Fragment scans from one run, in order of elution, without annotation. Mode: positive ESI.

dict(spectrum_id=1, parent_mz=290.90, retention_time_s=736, peaks=[
    (86.0956, 294),
    (118.0633, 346),
    (144.0790, 290),
    (146.0582, 794),
    (159.0896, 252),
    (188.0678, 999),
    (196.0611, 425),
    (203.9839, 422),
    (205.9825, 310),
    (218.0344, 600)
])

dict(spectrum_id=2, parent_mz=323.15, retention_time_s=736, peaks=[
    (60.0442, 120),
    (86.0957, 173),
    (117.0647, 107),
    (120.0795, 999),
    (166.0849, 454),
    (177.0994, 124),
    (188.0679, 134),
    (196.0612, 638),
    (218.0312, 151),
    (223.1046, 171)
])

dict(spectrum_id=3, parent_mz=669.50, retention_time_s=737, peaks=[
    (86.0961, 612),
    (120.0791, 246),
    (166.0842, 322),
    (196.0618, 999),
    (199.1779, 401),
    (218.0397, 229),
    (223.1051, 241),
    (234.0154, 417),
    (367.1541, 259),
    (413.0858, 250)
])

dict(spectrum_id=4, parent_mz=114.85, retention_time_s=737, peaks=[
    (55.0541, 601),
    (57.9341, 319),
    (62.9898, 924),
    (69.0699, 738),
    (72.9368, 286),
    (74.9817, 307),
    (77.0381, 502),
    (79.0540, 999),
    (81.9899, 690),
    (96.0807, 534)
])

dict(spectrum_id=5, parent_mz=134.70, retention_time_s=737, peaks=[
    (50.9721, 308),
    (58.9879, 999),
    (62.9894, 815),
    (72.9374, 214),
    (74.9764, 327),
    (75.9797, 170),
    (81.9898, 223),
    (82.9921, 598),
    (85.9609, 136),
    (101.9952, 139)
])

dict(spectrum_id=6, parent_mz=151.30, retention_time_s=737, peaks=[
    (55.9342, 169),
    (57.9338, 349),
    (59.9288, 191),
    (62.9888, 125),
    (72.9364, 999),
    (87.9049, 172),
    (102.9296, 274),
    (102.9872, 155),
    (116.9090, 89),
    (117.9146, 116)
])

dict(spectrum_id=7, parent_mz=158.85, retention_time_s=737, peaks=[
    (61.0096, 195),
    (63.9974, 634),
    (79.0204, 999),
    (115.0526, 252),
    (117.0560, 244),
    (124.0055, 142),
    (130.0635, 560),
    (132.0794, 162),
    (143.0715, 132),
    (144.0793, 313)
])

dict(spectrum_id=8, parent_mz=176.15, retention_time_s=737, peaks=[
    (79.0196, 385),
    (101.0018, 999),
    (101.9198, 160),
    (124.0057, 164),
    (128.0485, 339),
    (130.0640, 523),
    (134.9531, 505),
    (152.0379, 543),
    (156.0415, 492),
    (168.0083, 203)
])

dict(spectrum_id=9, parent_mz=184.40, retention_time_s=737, peaks=[
    (91.0537, 249),
    (115.0531, 420),
    (117.0572, 237),
    (118.0640, 999),
    (142.0636, 159),
    (143.0716, 340),
    (144.0790, 168),
    (146.0588, 440),
    (170.0579, 87),
    (174.0052, 83)
])

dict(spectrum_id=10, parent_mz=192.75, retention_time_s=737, peaks=[
    (91.0538, 231),
    (100.0749, 220),
    (114.0901, 137),
    (115.0533, 408),
    (117.0569, 223),
    (118.0640, 999),
    (142.0641, 152),
    (143.0710, 348),
    (144.0780, 192),
    (146.0586, 374)
])

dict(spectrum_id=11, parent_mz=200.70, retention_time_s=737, peaks=[
    (115.0527, 285),
    (117.0583, 263),
    (118.0643, 952),
    (130.0634, 183),
    (132.0787, 189),
    (142.0634, 198),
    (143.0707, 274),
    (144.0786, 303),
    (146.0586, 999),
    (188.0685, 340)
])

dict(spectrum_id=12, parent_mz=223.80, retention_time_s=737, peaks=[
    (103.0048, 999),
    (114.0902, 652),
    (120.0795, 421),
    (128.0491, 252),
    (130.0634, 789),
    (132.0427, 422),
    (146.0589, 364),
    (146.9945, 641),
    (158.0588, 489),
    (175.0857, 222)
])

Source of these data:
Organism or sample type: Brachypodium distachyon
MS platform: TripleTOF 6600
Preparation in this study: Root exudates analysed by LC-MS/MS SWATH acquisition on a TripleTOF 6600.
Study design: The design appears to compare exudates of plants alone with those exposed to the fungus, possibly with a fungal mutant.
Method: LC-MS/MS SWATH, TripleTOF 6600
Material: root exudate
Project: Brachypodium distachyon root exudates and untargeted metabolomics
